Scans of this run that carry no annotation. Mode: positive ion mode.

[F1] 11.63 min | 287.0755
strong (>30%): 167.0333 147.0443
medium (5-30%): 119.0476 168.0361 123.0386 93.0666 111.0485 67.0184 148.0462 243.0764 120.0595 91.0472

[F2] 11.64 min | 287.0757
strong (>30%): 167.0331 147.0428
medium (5-30%): 168.0370 119.0483 133.1002 123.0393
weak (<5%): 241.1887 95.0863 107.0844 111.0409 181.0477 106.0853

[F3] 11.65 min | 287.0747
strong (>30%): 167.0339 147.0445
medium (5-30%): 119.0494 168.0355 148.0509
weak (<5%): 189.0575 123.0407 99.0424 109.0862 193.0487

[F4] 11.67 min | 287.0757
strong (>30%): 167.0332 147.0420
medium (5-30%): 119.0497 168.0346 171.0520
weak (<5%): 107.0483 210.0773 85.0827 148.0579 121.0994 123.0575 244.2339

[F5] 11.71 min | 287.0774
strong (>30%): 153.0177 161.0595 285.0778
medium (5-30%): 167.0325 147.0483 133.0602 162.0581 137.0520 147.0885 165.0453 242.0591
weak (<5%): 154.0272 270.0577 155.0220

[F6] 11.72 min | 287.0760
strong (>30%): 153.0177 161.0600
medium (5-30%): 285.0741 133.0599 167.0322 162.0609 147.0443 242.0502
weak (<5%): 270.0493 95.0836 154.0216 137.0592 118.0702 271.1924

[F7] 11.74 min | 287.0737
strong (>30%): 153.0170 161.0595
medium (5-30%): 285.0746 133.0625 162.0646 167.0330 154.0245 137.0588
weak (<5%): 135.1066 270.0502 107.0843 79.0500 95.0851 179.0386

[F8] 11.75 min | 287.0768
strong (>30%): 153.0178 161.0586
medium (5-30%): 133.0657 154.0225 285.0802 137.0591 134.0647
weak (<5%): 162.0609 285.1337 271.0457 253.2164 111.0182 121.0668 242.0538

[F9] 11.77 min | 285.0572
strong (>30%): 153.0175 161.0575
medium (5-30%): 133.0624 270.0609 121.0610 137.0601 179.1483 105.0688 69.0312 147.0447 191.1029
weak (<5%): 95.0491 279.1861 189.1428

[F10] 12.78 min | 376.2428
strong (>30%): 293.1931 292.2047 302.1866 209.1317 358.2467 107.0659 210.1338 303.1921 230.0366

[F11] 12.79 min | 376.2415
strong (>30%): 302.1808 292.2061 293.1881 209.1254 293.2361
medium (5-30%): 275.1648 358.2389 199.0452 358.0732 271.1742 299.1842 342.0333 304.2284

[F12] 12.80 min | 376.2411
strong (>30%): 302.1846 293.1781 292.2050 209.1261
medium (5-30%): 275.1825 294.1852 303.1953 218.1281 358.2428 126.0502 139.9934 210.1264 276.1889 219.1072

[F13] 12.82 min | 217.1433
strong (>30%): 149.0957
medium (5-30%): 105.0676 119.0855 107.0888 161.1278 131.0845 161.0985 91.0524 81.0686 175.1071 121.1072 145.1034 147.1122 79.0536

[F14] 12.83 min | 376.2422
strong (>30%): 302.1832 292.2024 293.1880 209.1281
medium (5-30%): 303.1851 358.2524 275.1765 294.1908 210.1263 218.1340 359.2448 208.1440
weak (<5%): 211.1262 126.0562

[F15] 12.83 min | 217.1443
strong (>30%): 149.0961
medium (5-30%): 105.0715 93.0684 150.0956 161.0950 91.0534 159.1166 133.0983 119.0814 145.1010 201.1617 107.0842 173.1388 147.1133

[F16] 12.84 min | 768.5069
strong (>30%): 376.2556 393.2824
medium (5-30%): 377.2589 394.2880
weak (<5%): 378.2548 395.2640 325.1019 475.6609 219.9871 253.1987

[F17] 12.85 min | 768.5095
strong (>30%): 376.2579 393.2858
medium (5-30%): 377.2592 394.2770 395.2828
weak (<5%): 378.2611 376.8382 395.3562 663.2544

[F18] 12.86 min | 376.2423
strong (>30%): 302.1839 292.2021 293.1853 209.1291
medium (5-30%): 303.1849 275.1745 358.2403 294.1940 218.1300
weak (<5%): 359.2536 274.1885 210.1051 219.1146 276.1754

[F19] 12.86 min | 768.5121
strong (>30%): 376.2586 393.2877
medium (5-30%): 377.2597 394.2852
weak (<5%): 395.2903 378.2632 514.2352 396.3183

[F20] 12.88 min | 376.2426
strong (>30%): 302.1859 292.1992 293.1863
medium (5-30%): 209.1292 303.1893 294.1982 275.1701 358.2423 218.1244 210.1341 359.2448
weak (<5%): 191.1175 219.1159 163.0533

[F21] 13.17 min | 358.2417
strong (>30%): 203.1773 221.1883
medium (5-30%): 109.1013 147.1196 161.1316 95.0860 105.0692 107.0829 163.1508 119.0844 133.0971 121.1007 175.1437 204.1812

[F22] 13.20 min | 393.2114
strong (>30%): 376.2555 297.1711 377.2604 191.1431 201.1290
medium (5-30%): 219.1382 95.0497 175.1479 133.0983 251.1627 192.1529 315.1905 83.0482 119.0873

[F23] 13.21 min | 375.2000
strong (>30%): 95.0496 201.1269 83.0486 315.1911
medium (5-30%): 191.1465 119.0858 133.1019 219.1436 293.1916 113.0952 159.1180 175.1467 316.1970 175.0730

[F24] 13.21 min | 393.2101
strong (>30%): 376.2567 95.0486 219.1366 201.1260 297.1740 191.1429 133.0999
medium (5-30%): 377.2608 175.1498 119.0820 251.1617 220.1382 255.1575 315.1917

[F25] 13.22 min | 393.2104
strong (>30%): 376.2551 201.1245 191.1452 95.0487 297.1704 219.1356 175.1492 377.2622
medium (5-30%): 133.1017 119.0824 173.1293 255.1613 237.1443 220.1399

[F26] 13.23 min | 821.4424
strong (>30%): 375.2147 393.2253 297.1726
medium (5-30%): 309.1681 113.0960 376.2156 315.1905 333.2047 357.2046 411.2308 298.1842 201.1229 394.2357 255.1599

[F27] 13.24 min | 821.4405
strong (>30%): 375.2130 393.2259 297.1717
medium (5-30%): 315.1969 113.0948 333.2038 376.2236 309.1662 357.2024 175.1447 394.2263 323.1856 201.1277 357.2460

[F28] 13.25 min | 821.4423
strong (>30%): 375.2154 297.1703 393.2297
medium (5-30%): 309.1700 333.2087 113.0953 315.1903 376.2221 298.1742 201.1258 357.2042 323.1828 358.2116 394.2291

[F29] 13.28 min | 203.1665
strong (>30%): 119.0858 105.0696 147.1144 133.1012 95.0849 91.0527 107.0874
medium (5-30%): 93.0697 106.0717 81.0710 161.1339 109.1000 121.0992 145.1001

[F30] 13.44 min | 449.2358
strong (>30%): 249.1817 147.0422
medium (5-30%): 165.0562 267.1949 231.1672 250.1888 148.0429 166.0531 121.1020 249.2546 213.1681 228.2376
weak (<5%): 93.0685 109.0934

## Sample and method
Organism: Eremophila oppositifolia
Mass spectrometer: micrOTOF-Q II
Study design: Leaf extracts of 291 species and subspecies of the plant tribe Myoporeae, mainly Eremophila, were profiled by untargeted LC-MS/MS to build a molecular network of chemical diversity. Samples are grouped by phylogenetic clade, leaf traits, pollination, distribution and traditional use. Pooled QC samples are included.
Run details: phylogenetic clade: h; material: leaf extract; setting: eremean
Dataset: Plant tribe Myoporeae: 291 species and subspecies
